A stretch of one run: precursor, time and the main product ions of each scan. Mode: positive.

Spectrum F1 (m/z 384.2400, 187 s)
Peak m/z	384.2363	382.2177	381.1973	369.7067	368.2191	366.2324	366.1943	364.1996	353.0928	347.0630	342.1911	338.2160	337.1602	325.1562	318.1285	283.1773	248.1565	243.1459	215.1460	207.0983	198.0187	193.0149	188.1432	185.1176	164.0844	150.0523	136.0205
I(rel)	100	41	5	6	4	6	6	5	6	6	7	6	6	5	7	7	5	6	6	6	5	6	8	6	5	7	7

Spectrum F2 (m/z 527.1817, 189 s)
Peak m/z	524.8089	507.0262	455.3177	453.1482	370.1542	343.1008	325.1592	325.0916	319.1046	311.1111	283.1473	233.0687	213.0938	207.1012	199.0608	185.0783	184.0723	182.0555	181.0494	171.0638	155.0715	154.0623	153.0536	126.0675	125.0610	123.0465	110.0334	93.0360
I(rel)	5	6	5	5	5	30	5	11	5	5	9	5	5	10	9	36	5	21	100	8	10	8	14	5	12	7	8	6

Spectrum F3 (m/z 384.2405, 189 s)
Peak m/z	382.2169	370.2154	369.1300	369.0878	363.6840	359.1748	351.1716	344.2253	323.9887	311.0865	288.1674	265.0916	251.0432	240.0157	233.1871	228.0935	221.0564	205.1285	191.1001	183.1429	177.1100	177.0862	175.1075	143.0728	135.0762	125.0583	121.0665	94.0687
I(rel)	100	23	21	27	30	24	27	20	25	27	29	26	23	23	27	24	25	18	27	23	25	24	25	25	25	24	25	25

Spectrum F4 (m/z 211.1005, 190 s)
Peak m/z	209.1891	209.1577	203.1064	192.0824	184.9662	173.1425	169.0467	167.1016	152.0609	151.1108	151.0672	150.0635	149.0975	149.0593	147.1151	137.0450	135.0768	121.1014	121.0730	109.0990	109.0627	106.0362	105.0332	91.0542
I(rel)	2	2	2	2	2	2	2	2	2	2	2	12	2	100	2	2	2	2	2	2	2	3	24	2

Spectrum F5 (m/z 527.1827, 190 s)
Peak m/z	451.1485	435.0992	370.2000	368.1792	345.1078	344.1040	343.0984	342.8645	326.1072	325.0905	267.1316	233.0763	203.1121	199.0596	185.0788	182.0512	181.0499	180.0644	155.0715	154.0602	153.0525	140.0497	139.0389	123.0499	120.9724	111.0430	110.0292	96.0574
I(rel)	6	7	6	6	9	27	27	6	6	22	7	8	6	31	52	6	100	6	9	12	18	10	11	7	6	6	6	8

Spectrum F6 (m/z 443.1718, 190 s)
Peak m/z	441.2524	423.1897	409.2321	391.2156	390.2331	390.1114	377.2219	373.0976	366.0993	340.2374	320.1033	313.1131	304.0781	300.3351	285.1651	282.1311	263.1524	241.1443	235.1707	234.0804	233.0783	219.1510	200.1001	199.0889	177.1127	151.0696	150.0279	121.0533
I(rel)	13	8	6	7	8	7	6	6	7	6	7	6	6	9	7	7	8	7	6	27	100	7	7	7	6	7	7	6

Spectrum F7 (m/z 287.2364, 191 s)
Peak m/z	280.0444	268.2634	268.1820	263.1366	249.1857	247.0208	238.0821	237.1443	234.2233	229.0733	197.1383	195.1387	191.0367	185.1730	184.1694	182.0842	179.0147	175.1547	171.1157	163.1510	155.0887	130.0903	111.0849	109.0990	107.0836	105.0708	103.0755	96.0905
I(rel)	8	8	9	8	9	8	8	7	8	8	9	9	8	16	100	7	7	8	7	8	8	7	7	13	13	9	9	9

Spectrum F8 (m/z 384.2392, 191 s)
Peak m/z	384.2362	382.3398	382.2204	381.1870	360.1360	342.1873	332.1374	331.2177	320.1991	307.1575	258.0880	247.0802	236.0739	233.1292	208.1323	206.0837	176.1059	159.0780	137.0542	123.0829	123.0387
I(rel)	100	3	29	4	4	4	4	6	3	4	4	4	4	4	6	3	4	3	4	4	4

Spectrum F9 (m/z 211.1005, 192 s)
Peak m/z	195.1253	192.0989	189.0934	183.1428	183.0621	179.0733	171.1001	168.0581	161.0753	157.1033	151.0720	151.0378	150.0636	149.0596	147.1175	125.9960	125.0983	124.0531	123.1182	121.0467	117.0681	113.9572	111.0807	106.0361	105.0337	99.0777	97.0283	91.0561
I(rel)	2	2	2	2	2	3	2	2	2	2	5	2	13	100	2	2	2	2	3	2	2	1	2	6	41	1	2	1

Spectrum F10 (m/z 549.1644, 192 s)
Peak m/z	549.1591	546.3173	527.9971	519.0032	509.9984	453.9991	449.6969	435.6715	421.3091	406.8785	365.2171	338.1977	337.1054	311.1916	309.7063	233.0702	221.0563	185.0770	185.0418	177.1126	156.0733	155.0393	135.0830	133.0893	133.0274	131.0854	121.0358	109.1011
I(rel)	100	7	5	15	6	5	7	5	6	7	6	7	13	5	6	8	6	5	5	6	6	6	7	7	5	5	6	6

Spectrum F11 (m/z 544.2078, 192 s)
Peak m/z	520.3365	512.6868	511.1934	507.4939	495.2612	489.9766	440.1147	379.1046	343.1012	337.1056	325.0912	316.1773	293.1056	275.0872	242.0744	215.0206	212.9151	199.0587	186.0899	185.0819	182.0543	181.0494	154.0630	153.0547	140.0465	139.0398	125.0627	115.0528
I(rel)	6	6	6	12	6	7	6	6	29	17	7	6	7	10	6	6	6	20	6	28	12	100	6	25	16	6	6	6

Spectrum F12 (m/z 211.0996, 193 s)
Peak m/z	193.0839	191.1109	180.0964	175.1442	151.0686	150.0630	149.0595	148.0546	135.9602	133.0962	123.0432	109.0491	106.0363	105.0688	105.0335	99.0420	81.8749
I(rel)	5	4	4	4	6	15	100	4	4	4	4	4	11	4	58	5	4

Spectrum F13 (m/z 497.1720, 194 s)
Peak m/z	477.3189	471.3004	368.9844	317.1859	313.0894	297.1459	296.0873	295.0767	289.1435	289.0995	279.0837	277.0896	253.0663	226.1369	223.0772	220.0819	212.0775	185.0800	173.0430	170.0537	153.0549	151.0392	143.0513	139.0327	125.0582	99.0816	97.0283	95.0507
I(rel)	9	9	10	10	34	12	13	15	13	8	9	9	10	8	8	9	9	18	8	9	22	100	8	8	9	8	9	8

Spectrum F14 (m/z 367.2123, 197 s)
Peak m/z	367.2088	365.2342	365.1928	365.1350	351.2075	350.2278	349.1954	347.1896	331.1490	317.1859	295.0933	291.1618	291.0228	285.6886	279.0804	261.0863	251.1240	247.0240	212.0891	206.0895	205.0803	199.9650	197.0267	187.0730	160.0500	143.0846	125.0982	121.0379
I(rel)	100	14	12	52	6	8	12	6	6	5	5	7	6	5	6	6	20	5	6	6	6	5	5	6	6	6	6	6

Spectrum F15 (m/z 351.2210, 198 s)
Peak m/z	349.1954	349.1546	336.2141	333.2037	328.0485	293.1449	283.1136	243.0994	236.1045	235.0951	225.1096	211.1549	209.1144	209.0711	189.1262	188.0968	175.0706	149.0651	138.1317	95.0585
I(rel)	44	62	38	74	51	87	49	54	49	100	51	49	51	41	56	49	56	51	54	54

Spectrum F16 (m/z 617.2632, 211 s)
Peak m/z	617.2557	615.7563	615.3159	614.2462	603.3428	534.6743	524.2805	507.2051	499.2753	495.1258	441.1388	428.9295	411.4712	407.6529	395.1459	385.2650	377.2449	373.2320	347.2185	325.1957	322.6944	305.1259	235.1097	198.0858	145.0749	132.1026	127.0717	107.0508
I(rel)	100	9	11	16	8	8	10	9	10	10	11	9	11	9	8	11	8	8	8	15	8	8	8	9	9	9	8	10

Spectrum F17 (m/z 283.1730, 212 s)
Peak m/z	283.1699	257.0351	243.2332	243.1210	219.2126	211.0751	207.1769	190.1301	189.1247	177.1681	176.1172	167.1109	161.0960	159.1056	147.0782	145.0700	139.0913	133.0636	125.0929	123.1197	113.0950	111.1213	111.0737	109.0997	108.0524	107.0493	105.0688	103.0749
I(rel)	38	7	14	6	6	11	7	10	17	6	6	6	7	6	15	6	7	20	8	7	6	7	7	8	6	100	8	10

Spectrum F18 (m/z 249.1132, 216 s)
Peak m/z	249.1098	247.1084	247.0678	233.2234	232.0794	228.0994	227.1126	220.9617	215.1781	209.1519	193.1944	193.1171	181.1224	165.0688	149.9402	139.0492	138.0523	137.0938	136.0738	123.1182	121.0970	117.0941	109.1031	92.0605	91.0504
I(rel)	100	6	5	6	4	5	5	5	5	10	5	6	6	6	5	6	5	7	5	5	6	6	5	6	6

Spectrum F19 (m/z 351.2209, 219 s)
Peak m/z	349.1941	320.9789	313.1694	305.2163	299.1957	293.1635	290.1417	280.1909	279.0772	273.1505	248.1785	228.0514	203.0696	159.0806	156.0882	141.0892	121.0227	109.0987	91.0562
I(rel)	100	34	38	27	34	27	30	28	27	32	28	30	39	30	37	34	28	25	32

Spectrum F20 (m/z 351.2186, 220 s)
Peak m/z	351.2139	349.1985	342.7062	333.2151	328.1618	327.0807	326.1609	323.1375	305.2614	303.2051	296.2523	293.1805	275.1942	268.1040	249.1566	244.0738	238.1558	195.1187	181.1224	173.1268	163.0749	159.0721	159.0255	149.0918	143.9492	143.0846	129.0923	95.0856
I(rel)	100	14	4	4	3	4	3	4	4	4	4	3	4	4	3	4	4	4	4	3	3	4	5	3	4	3	3	4

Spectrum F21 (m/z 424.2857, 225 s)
Peak m/z	421.1835	407.8656	405.2262	387.2034	378.1065	372.1112	355.1580	347.1259	325.1956	304.1319	298.1236	288.1538	260.0978	248.2097	221.1686	209.1519	205.1914	197.0767	189.1262	183.0986	181.1143	170.8713	139.0585	125.0738	121.0970	110.0702	109.0658	93.0801
I(rel)	87	67	65	65	55	57	62	62	70	65	62	52	52	52	65	57	57	55	55	57	55	52	67	57	52	100	52	57

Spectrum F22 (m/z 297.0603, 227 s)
Peak m/z	297.0561	295.1949	288.1875	280.1447	277.1849	275.2603	258.2559	257.2443	255.0072	245.1547	241.1628	239.2384	210.1199	209.1190	202.9874	191.1036	181.1604	176.0381	175.0732	160.9732	158.9775	150.1399	128.0575	125.0583	123.1154	113.0950	111.0807	95.0875
I(rel)	100	9	6	10	16	24	12	36	7	7	6	10	6	24	12	6	6	15	6	8	9	7	6	7	8	7	17	7

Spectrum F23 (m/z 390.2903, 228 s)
Peak m/z	388.2101	356.2709	355.2672	354.2647	354.1919	350.1066	336.2549	329.0972	308.2608	280.2401	279.2314	273.2227	261.2231	240.1603	228.1294	208.0807	207.1325	200.1365	180.0003	177.0834	169.1216	157.0822	151.0353	149.0651	126.0964	111.1184	105.0341	91.0580
I(rel)	7	7	11	100	6	6	19	6	7	11	36	6	18	7	6	8	6	6	7	6	6	6	6	7	6	6	7	6

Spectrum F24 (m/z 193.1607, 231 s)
Peak m/z	193.1576	191.1403	177.0906	175.1491	171.0299	167.9744	160.1204	159.0856	152.0804	147.1150	136.1214	135.1194	133.0880	133.0641	128.0260	123.1182	123.0437	109.1036	106.0389	105.0336	95.0861
I(rel)	19	5	16	16	9	15	10	8	9	9	11	33	9	7	9	8	23	6	6	100	9

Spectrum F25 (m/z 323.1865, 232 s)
Peak m/z	323.1821	321.1992	305.1745	303.2881	290.1721	285.2878	283.1204	280.2391	267.2712	267.1704	265.1432	251.1993	251.1060	225.0977	217.1423	213.2024	179.1105	178.1248	173.1293	166.0614	163.1485	153.1267	149.1355	149.0991	143.1084	142.1586	118.0037	95.0895
I(rel)	100	12	5	5	4	6	5	15	5	4	4	4	4	4	4	4	5	4	4	4	4	4	4	5	4	5	4	4

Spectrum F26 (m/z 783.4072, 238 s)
Peak m/z	783.3993	664.3461	634.0305	621.3442	619.3362	596.9431	577.9435	545.8436	468.2928	467.2780	458.2807	457.2757	425.2318	421.9992	420.3065	405.2481	396.2534	395.4742	393.2300	365.1043	342.0882	341.1916	245.1186	240.0773	232.1469	137.1311	135.0784	112.0488
I(rel)	100	13	10	35	14	9	8	8	8	8	10	21	8	9	12	9	9	8	9	11	8	8	8	10	8	8	8	7

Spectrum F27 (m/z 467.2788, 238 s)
Peak m/z	467.2751	465.2825	465.2492	464.2768	457.7688	447.2260	433.2888	432.3127	409.2197	403.2015	392.2309	387.2549	351.1899	305.1677	291.1654	261.1092	251.1299	227.1252	209.0801	153.0948	140.0568	139.1055	139.0493	133.1032	121.0396	110.0710	109.0970	105.0689
I(rel)	100	10	18	7	7	7	8	7	7	7	7	7	7	7	10	11	10	19	7	7	7	7	13	9	20	7	9	8

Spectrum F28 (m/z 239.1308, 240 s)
Peak m/z	237.1107	222.1572	219.1538	218.0808	205.0803	193.0811	192.1394	179.1478	177.1311	171.1027	165.0849	164.0800	163.0746	161.1335	154.0358	151.0866	142.9966	138.1340	133.1008	127.0426	125.0960	121.1036	115.0741	111.0809	107.0405	106.0422	105.0335	96.0905
I(rel)	4	3	3	3	4	3	3	3	3	3	3	17	100	3	4	3	3	3	3	3	3	3	3	3	3	6	47	3

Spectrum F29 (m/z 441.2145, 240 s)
Peak m/z	441.2090	439.2411	438.3092	421.2320	389.1967	387.1582	356.2190	337.2952	307.0145	295.2094	267.0989	247.1458	231.0817	214.1207	210.1565	184.9363	184.0991	176.1019	172.0923	153.0528	146.0655	144.0952	122.0550	121.0357	107.0489
I(rel)	100	13	9	5	8	7	6	6	6	7	7	6	6	6	7	6	6	5	7	6	7	6	8	7	8

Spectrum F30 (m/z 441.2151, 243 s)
Peak m/z	441.2104	439.2976	439.2378	426.2574	409.2560	407.2435	400.2724	397.1957	385.1909	349.2330	312.1357	281.1468	269.1010	265.2209	239.1201	224.1977	223.1719	219.1362	217.0807	215.0935	213.0457	205.0860	197.0156	175.1337	159.0781	158.0591	101.0245	91.0542
I(rel)	100	6	13	4	5	5	6	7	6	5	6	6	9	5	5	7	5	6	4	5	7	6	5	5	5	6	7	5

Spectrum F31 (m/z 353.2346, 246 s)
Peak m/z	353.2301	351.2157	351.1799	333.2108	327.1273	308.1826	301.2156	295.2265	295.0455	288.2044	284.1583	278.1744	254.1839	214.0625	203.0638	195.1225	191.1054	175.1179	161.1333	153.9174	152.1098	138.1363	137.0985	131.0490	123.0542	117.0704	114.0888	111.0534
I(rel)	100	11	5	4	3	3	3	3	3	3	3	4	3	4	3	3	3	4	3	3	3	3	3	3	4	3	3	4

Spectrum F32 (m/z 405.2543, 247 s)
Peak m/z	403.2811	403.2079	389.2480	388.2427	387.2371	370.2308	369.2267	363.2744	344.2610	291.1720	285.1664	277.1838	275.2102	246.1374	245.1388	228.1332	227.1258	218.1474	217.1439	211.1289	194.0658	189.1151	189.0715	171.1002	143.1078	125.0560	118.0491	87.9583
I(rel)	7	7	12	21	100	14	26	6	6	6	9	12	6	7	23	11	24	8	30	7	6	14	6	23	14	6	9	6

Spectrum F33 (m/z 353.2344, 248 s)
Peak m/z	353.2301	351.2129	337.2815	333.1744	324.1710	324.0743	312.1672	303.1980	301.0830	299.2849	280.2340	278.1511	266.1477	259.1335	243.2118	237.1014	235.0882	215.1809	211.0942	204.1503	203.0780	199.0130	196.8286	175.1126	167.0823	165.0943	149.1306	141.9572
I(rel)	100	25	7	6	6	6	7	5	6	6	5	5	6	5	8	6	6	6	6	6	6	6	5	6	6	6	5	6

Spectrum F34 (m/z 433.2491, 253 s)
Peak m/z	433.2496	431.2282	416.2366	415.2336	399.2412	398.2248	397.2236	385.1451	365.2439	343.1186	293.2158	275.1949	246.1410	245.1375	243.0871	236.1077	228.1356	227.1267	206.0753	196.9850	189.1108	181.0155	171.1023	139.0539	126.1300	125.0958	107.0864	98.1045
I(rel)	10	7	12	53	5	6	25	4	4	4	4	4	11	100	4	5	12	53	4	4	14	4	10	4	4	15	7	9

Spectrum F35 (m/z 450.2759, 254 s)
Peak m/z	448.2212	432.2052	431.3088	416.2363	415.2313	398.2201	397.2217	377.6931	363.1419	355.1656	341.1328	267.0309	263.0884	257.1979	246.1411	245.1373	227.1266	189.0580	169.1010	164.1048	156.1081	143.1037	139.0510	125.0948	121.0385	108.9745	97.0988	93.0418
I(rel)	8	7	5	18	30	6	21	6	6	5	5	5	5	5	10	100	43	9	5	6	5	5	5	5	13	7	5	5

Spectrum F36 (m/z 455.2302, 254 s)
Peak m/z	455.2246	453.3766	453.2783	452.3105	439.3310	439.2893	401.1701	400.2462	387.2578	335.2303	327.1957	309.1433	267.1640	267.1217	261.1185	253.1517	253.1264	249.0813	227.1845	227.1266	203.1914	201.1250	196.2044	177.0465	174.1065	166.1178	155.0888	132.0981
I(rel)	100	6	7	9	4	5	5	5	4	5	9	4	4	4	4	5	5	5	5	7	4	4	6	4	5	4	4	5

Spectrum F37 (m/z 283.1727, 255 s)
Peak m/z	267.1931	265.1864	259.9247	251.1217	243.2310	227.0976	201.1644	191.1824	189.1255	154.9427	153.1276	147.0809	139.1101	137.1730	137.0589	133.0641	125.1328	121.0992	121.0379	117.0941	116.0723	115.0741	115.0571	111.1205	108.0566	107.0489	103.0751	95.0875
I(rel)	6	6	6	6	8	6	8	6	29	7	7	16	9	6	6	12	5	10	7	6	5	6	6	7	10	100	10	7

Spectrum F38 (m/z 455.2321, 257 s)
Peak m/z	455.2256	453.2787	452.2723	427.7691	419.2222	417.2454	363.1797	361.2650	354.2182	341.1400	338.2489	337.1857	336.2080	324.2068	312.2446	283.1687	277.1541	219.0655	217.1511	215.1460	149.0966	140.0567	121.0423	120.0818	119.0904	114.1016	109.1031	97.0263
I(rel)	100	3	2	2	2	2	2	2	2	2	2	3	2	2	2	2	2	2	2	2	2	2	2	2	3	2	2	3

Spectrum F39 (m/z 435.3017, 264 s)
Peak m/z	432.2398	395.4859	257.2338	256.2350	255.2314	238.2246	237.2205	220.2115	219.2099	215.1898	213.1835	200.1676	199.1751	185.1486	181.1572	171.1370	157.1243	153.1243	149.1300	143.1370	139.1149	135.1185	133.0917	129.0931	125.0962	121.1011	107.0858	97.0303
I(rel)	5	3	4	14	100	9	42	10	16	4	5	4	6	4	7	5	3	4	4	3	3	6	3	3	3	5	4	3

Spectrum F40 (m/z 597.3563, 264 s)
Peak m/z	595.3353	387.1405	325.1114	311.1636	274.2472	273.2403	257.2315	256.2351	255.2322	238.2252	237.2220	220.2138	219.2080	171.1340	163.1459	163.0601	153.1236	149.1330	145.0500	139.1125	135.1130	129.0879	127.0398	125.0942	121.1003	109.0990	109.0338	107.0857
I(rel)	2	1	3	1	1	7	1	15	100	2	8	1	2	2	2	13	1	1	3	1	4	1	2	1	2	2	1	2

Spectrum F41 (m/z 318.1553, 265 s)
Peak m/z	318.1515	316.2908	298.1307	297.1299	283.1104	279.0394	261.0253	259.2169	256.1245	255.1295	255.0374	254.0795	238.1251	237.1267	237.0299	220.0967	219.0193	201.0074	200.0443	191.0414	190.0115	161.0276	161.0098	158.9969	152.0216	146.0199	121.0445	119.0123
I(rel)	100	9	3	3	3	8	5	3	3	3	4	4	3	3	9	3	10	15	13	7	3	4	6	6	3	4	4	3

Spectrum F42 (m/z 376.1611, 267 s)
Peak m/z	376.1579	374.2186	367.1503	361.1703	359.2485	353.1635	339.2292	336.7328	331.1623	291.2532	279.0377	263.1268	262.0314	250.2245	249.0398	237.2230	219.0166	214.9913	203.1742	201.0066	191.0424	189.0522	176.0715	169.0222	146.0222	143.0036	107.0877	105.0361
I(rel)	100	10	8	7	8	8	7	8	9	8	10	8	22	9	8	7	13	8	7	8	8	8	9	10	10	12	7	9

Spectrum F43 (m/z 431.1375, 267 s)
Peak m/z	428.2746	417.1200	409.2155	401.0892	387.2261	371.0361	358.0674	356.0875	343.0517	341.0597	340.0612	329.0656	318.2133	298.0513	287.0564	286.0440	284.0609	270.2434	260.1361	244.0686	218.0601	203.1303	203.0740	179.1077	171.0818	167.1056	162.0658	118.0857
I(rel)	78	69	59	100	49	65	84	49	51	71	82	84	49	86	78	73	47	55	47	55	45	65	80	47	49	47	49	45

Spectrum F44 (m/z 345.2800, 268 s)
Peak m/z	345.2750	343.1294	328.2702	326.2327	311.2179	309.2271	307.2188	299.2714	281.1733	280.2307	264.2019	264.0796	235.1584	233.1886	228.2240	227.2185	226.2165	224.0369	217.1306	205.1344	199.1477	167.1083	161.1030	147.0764	136.9844	98.0572	93.0724	91.0541
I(rel)	40	2	1	2	2	3	1	2	2	2	1	2	2	2	4	11	100	1	2	2	2	2	2	2	1	2	1	2

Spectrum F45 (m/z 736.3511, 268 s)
Peak m/z	730.3423	690.3348	641.6620	631.7442	619.3228	472.2675	469.1188	458.2734	457.2726	361.0798	348.1006	343.0999	315.1743	313.1797	300.2005	235.1431	191.1109	186.0275	163.0697	161.0626	158.9978	157.0135	156.1776	155.0895	149.0942	131.0877	121.0655	119.0556
I(rel)	56	67	59	72	90	69	59	67	100	64	59	64	64	62	62	56	54	59	56	59	56	59	56	56	56	67	56	74

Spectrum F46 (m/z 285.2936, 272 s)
Peak m/z	283.1564	269.1105	268.1525	267.1966	249.1864	244.2517	243.2323	242.2325	241.2348	241.1626	240.2323	237.1043	225.1554	199.0690	197.1605	197.1103	191.1795	191.1465	163.1483	159.1080	151.1500	149.1346	132.0408	125.0952	123.1159	117.0918	109.0999	97.1026
I(rel)	10	4	4	4	5	5	4	4	8	4	100	5	5	4	4	4	5	4	5	4	5	8	4	5	4	4	7	4

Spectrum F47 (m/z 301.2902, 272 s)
Peak m/z	299.2366	299.1922	276.0791	267.1912	266.2491	259.2582	254.2438	253.8352	249.1877	242.2315	241.2345	241.1626	240.2324	235.1643	204.1474	187.0076	171.1364	166.1202	155.1010	138.1316	137.0588	128.0506	127.1164	124.9981	113.0590	108.0837	107.0497	106.0717
I(rel)	3	3	3	6	7	4	7	3	4	6	20	4	100	3	5	4	4	3	3	3	4	3	4	3	3	3	4	3

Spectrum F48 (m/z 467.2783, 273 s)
Peak m/z	467.2735	465.3754	465.3075	465.2494	451.8112	451.2580	449.2680	429.2415	426.1372	425.1166	423.2534	370.2110	351.2195	341.1758	339.1743	313.2007	305.1499	281.1765	220.2115	177.9919	165.0866	135.0459	127.0783	123.0784	122.0461	121.0391
I(rel)	100	9	5	26	7	6	9	6	5	18	8	7	8	6	8	7	8	8	7	8	11	9	8	8	7	9

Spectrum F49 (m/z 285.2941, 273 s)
Peak m/z	283.0634	277.1672	268.2633	261.2758	261.1826	247.2395	245.0755	242.2436	241.2331	240.2312	239.1877	212.1266	211.1259	192.0354	167.1031	163.1509	159.1332	141.0915	137.1333	137.0961	133.1030	119.0860	115.0037	111.0834	106.0885	106.0523	97.1027	97.0674
I(rel)	5	5	5	6	6	7	6	6	13	100	5	5	5	5	6	6	5	8	6	5	5	9	5	5	9	5	5	6

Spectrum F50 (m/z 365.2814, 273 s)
Peak m/z	365.2770	363.2144	362.7780	345.2059	341.1619	336.8972	329.2089	321.2867	307.2724	307.1887	304.1195	292.1362	263.2153	262.2134	249.0403	241.2369	240.2318	201.1334	196.0984	167.0697	159.1206	157.1181	156.0807	149.0942	145.1083	131.0899	126.0508	105.0321
I(rel)	100	5	5	5	7	5	5	6	28	6	5	5	8	31	5	4	11	5	5	5	5	5	5	5	7	6	13	5

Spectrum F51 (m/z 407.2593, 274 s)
Peak m/z	407.2540	405.2540	405.2099	405.1568	404.2536	389.2448	388.1816	374.1889	345.1211	344.2684	341.2208	251.2028	245.1651	233.1111	227.1515	207.0982	175.0364	153.0233	147.1102	139.0493	135.0807	132.0889	125.0296	121.0397	113.0562	109.0969	95.0624	93.0417
I(rel)	100	8	4	3	4	8	3	3	3	3	3	3	3	4	4	3	3	3	4	9	3	5	3	10	4	3	3	3

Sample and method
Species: Homo sapiens
MS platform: maXis
Run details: material: skin swab
Dataset: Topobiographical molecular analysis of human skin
